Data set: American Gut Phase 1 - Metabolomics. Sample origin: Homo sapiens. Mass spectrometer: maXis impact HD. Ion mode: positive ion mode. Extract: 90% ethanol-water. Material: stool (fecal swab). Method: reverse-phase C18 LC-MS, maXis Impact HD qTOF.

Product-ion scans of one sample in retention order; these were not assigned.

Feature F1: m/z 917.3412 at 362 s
579.1381	9
578.1378	30
577.1343	100
385.0969	5
193.0525	8
149.0251	11
145.1040	5

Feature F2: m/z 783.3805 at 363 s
783.3781	100
781.5314	6
781.4001	68
780.5154	8
780.3956	13
779.9599	9
779.4452	5
724.3743	5
724.3600	5
723.3585	14
722.3734	6
721.3716	12
663.3486	6
661.3649	7
601.3468	7
543.3059	5
541.3109	7
423.2513	5
421.2700	6
177.1123	6
171.1364	7
144.0770	6

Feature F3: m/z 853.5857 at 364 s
853.5883	100
851.5487	4
851.4254	4
850.6403	4
850.5544	5
849.6525	3
849.5540	9
795.3748	2
735.3475	2
711.7587	2
615.3238	2
609.4130	2
525.2714	2
493.2769	2
479.2256	2
312.2547	2
197.1291	2
177.1116	2
175.1391	2
147.1174	3
133.0842	3
115.0727	2

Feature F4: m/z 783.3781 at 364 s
783.3782	100
781.5151	9
781.3964	80
780.5219	10
780.3908	9
779.5093	14
724.3625	14
723.3623	12
721.3766	11
663.3428	7
661.3609	5
603.3217	5
601.3409	6
543.2883	7
542.3233	6
541.3126	14
483.2803	8
331.2525	6
281.2228	10
199.1673	6
171.1149	8
133.0859	9

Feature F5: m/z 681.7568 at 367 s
681.7525	81
680.0945	27
679.4207	38
678.4030	21
676.0746	20
674.4317	14
451.2320	16
363.1795	14
254.1412	15
248.2113	14
247.2089	13
243.1514	15
227.1989	17
210.1171	35
188.1020	17
177.1119	68
166.0900	28
144.0769	25
133.0845	100
124.0807	20
121.0639	18
89.0590	91

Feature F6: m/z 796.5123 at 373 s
796.5127	100
794.4838	2
793.9806	3
793.4819	3
792.5601	2
595.3312	3
228.2031	1
227.1998	2
133.0849	1

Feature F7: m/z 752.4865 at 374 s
752.4864	100
749.9562	2
749.4532	2
551.3037	3
227.2002	2
177.1129	2
133.0848	2
89.0593	2

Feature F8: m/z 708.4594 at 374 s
708.4593	100
507.2780	3
221.1370	1
177.1125	2
133.0859	2
89.0594	2

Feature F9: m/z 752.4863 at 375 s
752.4861	100
551.3037	3
227.2016	2
133.0853	2
89.0593	1

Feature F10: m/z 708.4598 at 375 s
708.4595	100
507.2805	3
177.1120	1
133.0851	2

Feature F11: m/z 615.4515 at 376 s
615.4514	16
598.4244	5
597.4219	16
228.2041	16
227.2005	100
133.0854	6
89.0591	5

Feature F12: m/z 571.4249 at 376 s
571.4250	10
554.3976	5
553.3959	16
228.2039	16
227.2005	100
133.0855	5

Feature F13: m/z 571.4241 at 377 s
571.4250	9
554.3990	5
553.3945	15
228.2038	17
227.2004	100
89.0591	4

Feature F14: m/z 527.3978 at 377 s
527.3984	6
510.3733	5
509.3689	16
228.2037	18
227.2004	100
133.0857	5

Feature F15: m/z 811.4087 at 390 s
811.4113	100
809.5190	15
809.4260	41
808.5175	4
808.4828	4
808.4221	4
807.9943	4
807.5494	6
807.5026	5
752.3927	9
751.3922	29
749.4034	5
691.3701	14
689.3806	5
631.3462	10
629.3669	4
572.3251	4
571.3257	9
511.3066	9
509.3258	4
451.2849	7
177.1131	5

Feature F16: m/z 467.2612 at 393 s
467.2636	100
465.2861	20
464.3052	14
411.2777	3
408.2436	5
407.2423	9
406.3119	3
405.2583	5
348.2277	3
347.2185	5
345.1568	5
283.1750	4
241.2246	3
227.2067	4
205.1945	16
135.1168	8
133.0843	4
121.1018	11
107.0886	4
100.0722	3
95.0808	3
85.0987	4

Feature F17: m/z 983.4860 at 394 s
983.4869	100
981.6475	11
981.5056	46
980.5037	5
979.5012	5
924.4792	6
923.4682	13
921.4866	10
864.4478	6
863.4475	8
803.4104	6
802.4370	5
743.3998	11
741.4161	4
683.3876	7
681.3817	5
623.3566	8
563.3376	4
503.3124	8
199.1464	3
185.1337	3
133.0829	5

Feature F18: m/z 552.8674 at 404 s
552.8627	4
256.2369	7
255.2302	44
228.2062	12
227.1999	100
133.0847	4
89.0591	8

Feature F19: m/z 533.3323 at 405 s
533.3322	100
531.3822	17
531.3565	15
531.2986	6
530.8560	8
530.3138	6
522.8407	5
522.3410	6
257.2390	3
256.2354	16
255.2318	73
227.1991	20
155.0991	3
133.0844	7
89.0579	6

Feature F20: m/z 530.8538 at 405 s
529.2987	62
522.8427	5
522.3414	9
457.2812	8
257.2398	9
256.2375	13
255.2316	100
232.1279	6
221.1406	4
177.1167	4
133.0842	9
89.0586	10

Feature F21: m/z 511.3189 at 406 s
511.3181	100
256.2347	14
255.2326	72
228.2040	10
227.2005	70
211.2057	4
177.1102	5
133.0866	10
89.0585	8

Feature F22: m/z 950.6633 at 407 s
950.6639	46
256.2351	17
255.2323	100
177.1125	5
133.0849	11
89.0594	6

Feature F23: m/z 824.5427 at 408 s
824.5438	100
820.5944	2
595.3301	2
256.2350	2
255.2306	2

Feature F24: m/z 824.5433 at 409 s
824.5431	100
820.5938	2
595.3293	2
256.2344	2
255.2318	3

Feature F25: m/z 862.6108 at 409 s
862.6121	53
256.2347	19
255.2317	100
133.0855	6
89.0590	5

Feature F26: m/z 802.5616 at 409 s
802.5603	9
256.2350	17
255.2316	100
177.1118	5
133.0851	8
89.0587	6

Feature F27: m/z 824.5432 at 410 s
824.5437	100
820.5917	2
595.3322	2
256.2354	2
255.2315	3

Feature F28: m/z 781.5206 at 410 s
781.5211	11
779.5140	100

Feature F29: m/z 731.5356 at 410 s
731.5352	20
713.5049	7
256.2354	19
255.2318	100
133.0850	7
89.0592	6

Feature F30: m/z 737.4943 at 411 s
737.4932	11
735.4874	100

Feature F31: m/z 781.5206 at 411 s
781.5211	11
779.5145	100

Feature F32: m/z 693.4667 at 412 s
693.4673	10
691.4613	100

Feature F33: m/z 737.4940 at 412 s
737.4940	11
735.4878	100

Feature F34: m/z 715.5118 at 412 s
713.5051	12
256.2352	18
255.2317	100
177.1114	4
133.0853	7
89.0586	5

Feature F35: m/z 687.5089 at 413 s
687.5087	32
670.4834	6
669.4780	15
256.2353	18
255.2319	100
133.0854	6
89.0590	4

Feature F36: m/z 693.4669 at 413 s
693.4675	11
691.4613	100

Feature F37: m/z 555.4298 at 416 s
555.4295	7
538.4028	5
537.3998	17
256.2353	18
255.2318	100

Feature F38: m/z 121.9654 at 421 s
121.9654	100
113.9661	4
99.9498	8

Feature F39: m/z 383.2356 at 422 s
381.3268	44
381.2629	84
381.2228	100
371.4121	29
350.1835	36
338.3700	34
338.3406	79
318.2547	31
263.2427	32
261.2174	30
247.2004	38
227.2002	31
222.1914	38
168.0541	31
149.0902	32
148.0848	38
142.0685	30
121.9678	31
121.0735	30
117.0851	51
101.0752	34
81.0700	38

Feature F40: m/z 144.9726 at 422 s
131.9608	30
121.9654	100

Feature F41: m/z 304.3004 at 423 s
304.2962	100
288.2726	8
286.2423	8
227.2052	7
199.1280	11
189.1581	8
155.0834	9

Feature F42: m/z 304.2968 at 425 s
304.3001	100
302.2978	4
227.1969	3
199.1650	2
190.9976	3
180.1017	5
147.1151	4
125.0770	3
80.0493	3

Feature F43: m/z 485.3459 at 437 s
485.3451	100
483.3199	8
482.2883	7
395.8235	7
356.2130	8
335.6883	6
324.2330	8
283.2629	8
245.1367	7
232.1332	9
225.1894	8
224.1683	10
221.1448	7
220.1123	7
213.0894	7
208.1514	13
202.1137	12
177.1131	7
135.0913	10
107.0791	7
95.0755	6
89.0563	10

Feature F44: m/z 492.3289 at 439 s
490.3904	6
284.2665	16
283.2628	100
283.1808	4
239.2373	5
171.1355	8
133.0844	6
89.0589	6

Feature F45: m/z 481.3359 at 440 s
284.2663	22
283.2628	100
177.1133	14
155.0990	4
133.0851	20
89.0585	20

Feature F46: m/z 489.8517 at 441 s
488.2932	9
284.2687	17
283.2631	100
239.2362	5
177.1107	8
133.0840	12
89.0596	12

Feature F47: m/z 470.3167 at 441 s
470.3126	5
284.2647	32
283.2628	100
239.2365	10
188.1047	5
133.0853	8
89.0587	6

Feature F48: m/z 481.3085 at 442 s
481.3074	100
284.2670	10
283.2634	52
239.2341	3
221.1391	3
177.1131	6
133.0857	12
89.0587	9

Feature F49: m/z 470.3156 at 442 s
470.3152	6
284.2663	17
283.2627	100
239.2384	9
133.0861	5
89.0591	11

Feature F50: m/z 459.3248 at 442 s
284.2664	22
283.2628	100
239.2338	6
177.1132	9
133.0850	29
89.0598	20
87.0424	7

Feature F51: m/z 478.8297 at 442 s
470.3189	4
285.2697	5
284.2687	22
283.2637	100
239.2350	5
177.1142	7
133.0850	13
89.0593	19

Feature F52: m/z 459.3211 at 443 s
284.2663	25
283.2627	100
221.1391	8
177.1109	16
175.0972	5
133.0850	34
89.0582	22

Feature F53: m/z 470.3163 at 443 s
284.2680	20
283.2631	100
239.2396	7
210.1194	5
177.1131	9
166.0922	7
133.0866	5
95.0838	7
89.0577	7

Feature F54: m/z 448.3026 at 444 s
333.1845	6
329.1836	4
284.2658	26
283.2621	100
267.2112	4
257.1834	5
256.2350	7
255.2241	6
239.2368	15
239.1492	4
221.1514	4
183.1744	14
166.0920	5
133.0840	9
109.0997	8
98.9830	14
95.0837	13
89.0579	17
83.0847	5
81.0702	5

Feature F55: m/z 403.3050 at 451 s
284.2681	17
283.2634	100
166.0864	19
120.0800	18
87.0437	4

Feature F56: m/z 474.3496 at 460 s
472.3282	11
471.8376	7
471.3277	8
461.3430	8
417.3065	11
310.2812	14
309.2762	36
283.2620	100
254.1387	8
243.1501	7
221.1445	7
199.1295	7
177.1108	13
175.0939	11
155.0986	15
146.0911	22
133.0863	38
124.0785	7
111.0754	8
102.0681	8
89.0602	26
87.0395	10

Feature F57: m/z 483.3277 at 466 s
483.3320	70
481.3488	100
481.2594	5

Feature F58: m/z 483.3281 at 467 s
483.3308	78
481.3499	100
361.3091	4

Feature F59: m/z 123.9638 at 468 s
123.9639	100
121.9642	5
105.9553	15
100.9460	5
82.9351	6

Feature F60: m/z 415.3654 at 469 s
413.3388	10
351.2086	5
333.2799	5
319.2617	6
310.2905	16
309.2767	21
298.2980	6
253.1971	6
234.2059	6
207.1390	6
205.1176	18
192.1171	7
191.1037	16
185.1708	9
177.0908	5
153.0886	6
152.0773	13
151.0742	100
139.1373	6
123.0793	5
97.0959	7
87.9780	9

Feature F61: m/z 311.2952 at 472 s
311.2973	100
308.9016	7
271.2534	8
268.2977	8
253.2511	5
235.2068	4
221.1881	4
217.1942	7
213.1259	8
149.0888	5
135.1191	7
85.1005	5

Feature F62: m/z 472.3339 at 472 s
470.3466	50
469.3505	78
469.2919	8
469.2400	7
354.2451	8
329.2262	9
314.2944	7
311.2989	24
307.1212	11
228.2034	14
227.2013	29
199.1712	61
191.1794	13
190.9857	7
172.1414	12
171.1362	100
135.1188	7
133.0811	15
123.1172	7
95.0846	17
87.0473	8
81.0712	8

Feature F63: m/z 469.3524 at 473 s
469.3475	100
467.5654	5
467.5320	8
467.3618	5
466.5407	5
466.3151	10
349.3158	4
344.1852	5
342.3320	5
317.3274	4
311.2907	18
290.2951	4
283.2642	6
227.2017	23
177.1094	4
171.1363	4
137.1371	5
136.1203	5
133.0855	8
125.1483	5
125.1269	5
115.0794	6
